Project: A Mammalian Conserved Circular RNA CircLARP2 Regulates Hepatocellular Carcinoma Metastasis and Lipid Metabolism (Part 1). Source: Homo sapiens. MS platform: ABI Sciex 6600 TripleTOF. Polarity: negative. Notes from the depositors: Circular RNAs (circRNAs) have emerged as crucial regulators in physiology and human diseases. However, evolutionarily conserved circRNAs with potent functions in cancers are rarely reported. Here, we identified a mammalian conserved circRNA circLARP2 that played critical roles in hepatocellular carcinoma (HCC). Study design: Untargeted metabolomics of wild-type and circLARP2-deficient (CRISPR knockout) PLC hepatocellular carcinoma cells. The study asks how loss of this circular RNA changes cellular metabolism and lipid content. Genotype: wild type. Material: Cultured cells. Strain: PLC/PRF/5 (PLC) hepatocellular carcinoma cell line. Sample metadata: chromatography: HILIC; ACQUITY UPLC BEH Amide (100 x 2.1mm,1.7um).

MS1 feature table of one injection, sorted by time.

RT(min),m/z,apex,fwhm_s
7.82,719.9042,2.5e5,8
7.82,771.5045,2.4e5,6
7.82,1372.8004,2.3e5,5
7.82,835.5150,1.2e5,8
7.82,932.4476,1.0e5,7
7.83,1497.0664,4.1e5,5
7.83,660.4650,2.6e5,5
7.83,564.4052,1.6e5,7
7.83,1566.0586,1.6e5,5
7.83,913.4719,1.5e5,7
7.83,939.4742,1.2e5,10
7.85,762.5113,9.3e5,9
7.85,890.5200,7.8e5,8
7.85,814.4976,2.7e5,8
7.85,812.5043,1.7e5,7
7.87,831.5065,9.7e5,8
7.87,820.5742,5.3e5,8
7.87,958.5078,2.8e5,8
7.87,410.3651,1.9e5,7
7.87,774.5232,1.9e5,15
7.87,840.5057,1.6e5,15
7.88,778.5184,4.0e5,6
7.88,1397.0369,3.9e5,6
7.88,1465.0275,3.0e5,4
7.88,813.4942,2.8e5,12
7.88,738.5117,1.6e5,27
7.88,761.5165,1.3e5,17
7.90,832.5809,8.0e5,6
7.90,845.5354,5.1e5,22
7.90,946.5743,3.0e5,8
7.90,739.4890,2.4e5,5
7.90,722.8707,1.3e5,4
7.90,1501.0367,1.1e5,5
7.92,858.4758,1.2e6,6
7.92,1399.9996,5.8e5,5
7.92,712.4701,5.2e5,6
7.92,852.4588,5.2e5,7
7.92,926.4634,5.0e5,6
7.92,920.4467,4.0e5,6
7.92,1467.9883,2.8e5,5
7.92,780.4587,2.3e5,6
7.92,722.1462,1.6e5,5
7.92,774.4678,1.3e5,5
7.92,874.4485,1.2e5,5
7.92,311.1696,1.1e5,6
7.92,904.4692,1.0e5,4
7.93,988.4334,2.9e5,5
7.93,806.4615,1.7e5,6
7.93,1056.4211,1.7e5,4
7.93,836.4797,1.5e5,5
7.93,734.5054,1.5e5,5
7.93,1535.9785,1.4e5,4
7.96,794.5607,3.9e5,8
7.96,975.5255,3.7e5,6
7.96,1008.5583,2.4e5,5
7.96,1257.7351,2.3e5,5
7.96,1177.7231,1.5e5,4
7.96,1043.5129,1.1e5,6
7.97,1423.0529,5.8e5,6
7.97,810.5317,4.5e5,8
7.97,1491.0386,3.2e5,5
7.97,868.5741,2.4e5,6
7.99,916.5357,7.3e5,10
7.99,949.5135,4.5e5,15
7.99,803.5116,3.4e5,6
7.99,762.5441,3.2e5,10
7.99,835.5163,2.0e5,7
7.99,688.5405,2.0e5,5
7.99,710.4784,1.8e5,7
7.99,838.5191,1.2e5,7
7.99,927.5192,1.0e5,7
8.01,875.5116,9.4e5,8
8.01,898.5634,7.0e5,7
8.01,735.5244,6.7e5,8
8.01,943.4991,5.7e5,8
8.01,1549.0996,4.3e5,6
8.01,984.5235,3.1e5,9
8.01,1011.4867,2.8e5,7
8.01,745.1874,2.7e5,8
8.01,797.5244,2.4e5,11
8.01,732.5249,2.3e5,13
8.01,1618.0850,2.0e5,6
8.01,829.5145,1.9e5,6
8.01,870.5254,1.5e5,6
8.01,978.5066,1.5e5,6
8.01,1608.0856,1.4e5,5
8.03,1514.0948,7.3e5,6
8.03,792.5428,5.0e5,8
8.03,686.4796,2.4e5,9
8.03,790.5325,1.9e5,20
8.03,898.5164,1.1e5,5
8.04,694.5052,2.9e5,9
8.04,1582.0793,2.1e5,7
8.06,1356.8051,9.6e5,7
8.06,526.4492,2.0e5,7
8.06,337.3122,1.9e5,8
8.06,1585.0442,1.9e5,7
8.06,761.5198,1.9e5,7
8.06,890.4766,1.4e5,8
8.07,1517.0561,5.6e5,5
8.07,946.4623,3.9e5,9
8.07,1586.0479,3.3e5,4
8.07,828.4824,3.1e5,9
8.09,738.4851,5.3e5,7
8.09,748.1520,2.4e5,7
8.09,748.9017,2.4e5,9
8.09,1511.0205,2.2e5,4
8.09,1014.4495,2.1e5,9
8.09,1588.0132,1.7e5,4
8.09,1552.0653,1.6e5,7
8.09,972.5917,1.6e5,5
8.09,832.4794,1.4e5,6
8.11,884.4914,1.2e6,9
8.11,1520.0187,5.9e5,6
8.11,859.6006,4.1e5,6
8.11,952.4790,3.6e5,7
8.11,924.5788,2.9e5,7
8.11,765.5059,2.5e5,13
8.11,704.4679,2.5e5,7
8.11,800.4764,1.9e5,20
8.11,808.4718,1.2e5,8
8.13,878.4748,6.6e5,9
8.13,763.5634,5.0e5,9
8.13,836.5457,4.0e5,5
8.13,706.4695,3.1e5,10
8.13,947.4657,2.1e5,9
8.13,747.5185,1.3e5,4
8.14,760.5512,3.3e5,8
8.14,689.4441,1.6e5,8
8.14,839.5088,1.2e5,10
8.16,1561.0375,8.1e5,6
8.16,1537.0348,4.0e5,9
8.16,1629.0283,3.8e5,6
8.16,854.4982,2.9e5,10
8.16,895.5373,2.6e5,10
8.16,969.4966,2.4e5,5
8.16,1061.4838,2.4e5,4
8.16,1739.0325,1.8e5,4
8.16,1503.0514,1.6e5,8
8.18,901.5099,9.8e5,7
8.18,993.4968,6.7e5,7
8.18,987.4798,5.4e5,6
8.18,1153.7253,5.0e5,7
8.18,866.5199,4.8e5,7
8.18,712.5390,4.0e5,9
8.18,1716.0467,3.5e5,5
8.18,1558.0765,2.3e5,6
8.18,1055.4672,2.2e5,6
8.18,1692.0446,2.2e5,6
8.18,917.4813,1.9e5,5
8.18,852.5641,1.8e5,7
8.18,915.4814,1.7e5,5
8.18,807.5410,1.5e5,5
8.18,1605.0215,1.1e5,4
8.20,1612.0578,1.4e5,5
8.21,758.5440,5.9e5,7
8.21,738.5141,5.8e5,6
8.21,1742.0626,2.6e5,5
8.21,1655.0396,2.5e5,11
8.23,1587.0514,6.7e5,10
8.23,782.5578,3.2e5,6
8.23,720.5186,3.1e5,6
8.23,1546.0386,1.5e5,5
8.23,236.1056,1.1e5,8
8.25,1478.0466,5.3e5,7
8.25,778.5645,3.5e5,6
8.25,1368.8026,3.4e5,6
8.25,552.4651,2.4e5,6
8.25,942.4993,1.9e5,12
8.26,1504.0642,7.3e5,15
8.26,1681.0585,4.3e5,9
8.26,657.5003,2.7e5,10
8.26,876.5709,2.6e5,20
8.26,693.4730,2.4e5,6
8.26,715.4590,1.7e5,11
8.26,634.4478,1.7e5,4
8.26,1585.0902,1.3e5,6
8.28,1054.6578,9.0e5,7
8.28,1019.5124,8.4e5,11
8.28,1013.4965,6.4e5,11
8.28,796.5742,1.6e5,4
8.30,231.9321,7.9e5,20
8.30,1768.0813,6.8e5,7
8.30,1081.4830,2.3e5,10
8.30,1008.6523,2.2e5,5
8.30,967.4973,1.8e5,12
8.30,818.5585,1.7e5,15
8.30,770.5375,1.6e5,8
8.32,759.5218,7.9e5,6
8.32,661.5313,6.9e5,8
8.32,811.5150,3.1e5,6
8.32,1645.0399,2.2e5,7
8.32,311.0205,1.7e5,15
8.32,645.4527,1.7e5,18
8.32,1087.5002,1.6e5,14
8.32,1790.0637,1.5e5,6
8.32,1663.0850,1.4e5,5
8.32,1463.0187,1.4e5,14
8.32,232.9320,1.2e5,10
8.33,874.5638,1.2e6,21
8.33,706.5059,3.4e5,5
8.33,1490.0307,2.6e5,7
8.33,941.4960,2.4e5,6
8.33,249.9784,1.6e5,8
8.33,890.4502,1.4e5,9
8.35,765.5309,2.8e5,6
8.35,789.5388,1.9e5,10
8.35,401.0791,1.3e5,8
8.37,736.5174,1.3e6,8
8.37,828.4819,7.4e5,8
8.37,670.5291,6.3e5,7
8.37,821.5371,6.3e5,21
8.37,892.5353,5.9e5,10
8.37,806.5376,4.8e5,8
8.37,1086.6834,3.8e5,6
8.37,1572.0543,2.4e5,15
8.37,1554.0787,1.9e5,15
8.37,1241.7417,1.7e5,4
8.37,896.4701,1.5e5,6
8.39,790.5417,2.5e5,7
8.39,1287.7464,2.5e5,7
8.39,778.5423,2.0e5,8
8.39,1165.7274,1.8e5,7
8.39,888.5114,1.6e5,10
8.39,902.5145,1.6e5,8
8.39,804.4812,1.1e5,6
8.40,910.5072,1.0e6,8
8.40,904.4900,5.1e5,18
8.40,978.4949,3.3e5,7
8.40,972.4762,3.1e5,9
8.40,1040.4652,1.6e5,5
8.40,919.5544,1.2e5,10
8.42,719.4897,1.2e6,8
8.42,764.5012,3.1e5,18
8.42,780.4820,2.7e5,12
8.42,1573.0565,2.4e5,16
8.42,248.9610,1.9e5,16
8.42,826.4924,1.6e5,6
8.42,1462.0186,1.3e5,9
8.42,774.1536,1.1e5,7
8.42,630.4527,9.7e4,5
8.44,680.4682,2.1e5,6
8.44,304.9149,2.1e5,8
8.44,230.9562,1.7e5,43
8.44,813.4477,1.1e5,4
8.46,852.5657,1.3e6,8
8.46,664.4221,3.1e5,6
8.46,928.5300,2.6e5,9
8.46,728.4514,2.4e5,8
8.46,694.4319,1.9e5,7
8.46,788.5283,1.7e5,8
8.46,920.5543,1.6e5,4
8.46,310.9318,1.6e5,34
8.46,316.9485,1.3e5,5
8.46,989.4951,1.2e5,5
8.47,1463.0882,6.1e5,6
8.47,895.5371,5.2e5,7
8.47,786.5324,3.6e5,28
8.47,716.5166,2.6e5,5
8.47,913.5112,1.3e5,8
8.47,793.5125,1.1e5,7
8.49,863.5111,5.9e5,8
8.49,1531.0759,3.6e5,9
8.49,867.5432,3.4e5,7
8.49,862.5508,3.2e5,6
8.49,937.5195,3.1e5,10
8.49,733.9211,1.8e5,6
8.49,904.5364,1.8e5,8
8.49,1549.0916,1.6e5,4
8.49,950.5942,1.4e5,6
8.49,780.5776,1.1e5,8
8.49,885.4997,1.1e5,7
8.49,780.5420,1.0e5,5
8.49,1566.0689,9.7e4,11
8.51,1422.1099,9.3e5,6
8.51,723.5260,4.7e5,7
8.51,769.5047,2.8e5,6
8.51,674.4811,1.9e5,10
8.51,778.5630,1.8e5,10
8.51,813.4928,1.4e5,11
8.51,818.5186,1.3e5,12
8.51,671.4678,1.3e5,18
8.51,1526.1033,1.3e5,5
8.51,1573.0861,1.2e5,5
8.51,879.4800,1.2e5,6
8.51,1387.7985,1.1e5,5
8.53,710.4794,9.6e5,7
8.53,790.5052,7.8e5,9
8.53,1490.1025,7.0e5,6
8.53,1489.1058,4.7e5,6
8.53,706.5067,4.5e5,8
8.53,797.5368,4.1e5,23
8.53,931.5008,3.6e5,9
8.53,1557.0925,3.0e5,6
8.53,1599.0637,1.8e5,6
8.53,1437.0659,1.5e5,7
8.53,705.5581,1.5e5,7
8.53,1080.6907,1.1e5,7
8.53,1005.5087,1.1e5,5
8.54,765.5787,7.6e5,7
8.54,696.5447,5.9e5,7
8.54,833.5586,2.1e5,10
8.54,1530.0765,2.0e5,11
8.54,999.4900,1.6e5,10
8.56,893.5527,3.6e5,4
8.56,1125.6938,3.2e5,7
8.56,936.5232,3.1e5,25
8.56,878.5807,3.0e5,9
8.56,930.5047,2.1e5,8
8.56,1494.0607,1.5e5,9
8.56,938.5225,1.5e5,10
8.56,796.5177,1.3e5,15
8.56,856.5133,1.2e5,17
8.56,730.5051,1.2e5,10
8.58,892.6034,1.1e6,7
8.58,804.5071,7.9e5,5
8.58,750.5207,4.3e5,9
8.58,900.5800,3.2e5,9
8.58,1079.6884,2.3e5,7
8.58,1442.0280,1.2e5,6
8.58,492.3680,1.1e5,9
8.59,846.5976,4.6e5,7
8.59,808.5538,4.2e5,7
8.59,721.5058,2.6e5,5
8.59,960.5898,1.4e5,5
8.61,1339.7395,8.3e5,8
8.61,754.4669,7.1e5,9
8.61,854.4974,2.4e5,9
8.61,872.4929,1.9e5,7
8.61,822.4550,1.7e5,12
8.61,816.4376,1.6e5,8
8.61,1466.0319,1.4e5,8
8.61,1408.7295,9.7e4,5
8.63,765.5331,1.1e6,14
8.63,954.5052,2.7e5,8
8.63,1604.0937,1.8e5,8
8.63,1022.4937,1.7e5,6
8.63,1019.5122,1.7e5,8
8.63,1554.0787,1.4e5,10
8.63,1664.0916,1.3e5,4
8.65,960.5231,4.6e5,7
8.65,814.5190,2.3e5,8
8.65,1516.0540,2.3e5,7
8.65,930.5516,1.8e5,7
8.65,1639.0831,1.6e5,11
8.65,878.6250,1.6e5,5
8.65,1261.7229,1.3e5,5
8.65,1293.7327,1.1e5,10
8.65,311.1695,1.0e5,10
8.66,804.4803,6.8e5,5
8.66,927.5258,6.6e5,8
8.66,1038.6608,6.1e5,7
8.66,924.6303,5.1e5,6
8.66,854.5965,2.5e5,8
8.66,816.5159,2.3e5,9
8.66,1580.0945,1.7e5,17
8.66,866.4537,1.4e5,4
8.66,872.4698,1.3e5,5
8.66,1467.0392,1.3e5,9
8.68,821.5206,1.2e6,9
8.68,784.5160,1.0e6,26
8.68,747.5684,9.7e5,11
8.68,820.5167,8.4e5,8
8.68,1152.6528,2.1e5,7
8.70,834.5692,3.1e5,20
8.70,806.5579,2.3e5,9
8.70,995.5123,1.7e5,5
8.71,759.5684,1.3e6,8
8.71,648.4993,3.0e5,8
8.71,782.5365,2.8e5,9
8.71,1542.0737,1.6e5,6
8.73,918.5508,6.3e5,10
8.73,732.5216,6.2e5,18
8.73,598.5072,3.4e5,8
8.73,792.5175,3.1e5,10
8.73,699.5471,2.3e5,8
8.73,935.5685,2.0e5,10
8.73,846.5325,1.9e5,11
8.73,986.5384,1.6e5,9
8.73,762.9313,1.1e5,8
8.75,664.4223,5.7e5,7
8.75,1480.0631,4.2e5,7
8.75,694.4327,4.0e5,8
8.75,892.4897,3.3e5,9
8.75,1492.0622,2.5e5,16
8.75,721.5056,2.3e5,8
8.75,540.4654,2.1e5,7
8.75,1568.0949,2.1e5,6
8.75,634.4108,2.0e5,7
8.75,966.4949,1.8e5,8
8.75,960.4771,1.8e5,9
8.75,1577.0688,1.5e5,6
8.75,786.4718,1.2e5,6
8.75,1560.0468,1.2e5,10
8.75,552.5021,1.1e5,6
8.77,831.5539,5.5e5,7
8.77,898.5068,5.3e5,9
8.77,1518.0789,3.1e5,12
8.77,752.5010,3.0e5,7
8.77,1589.0710,1.7e5,10
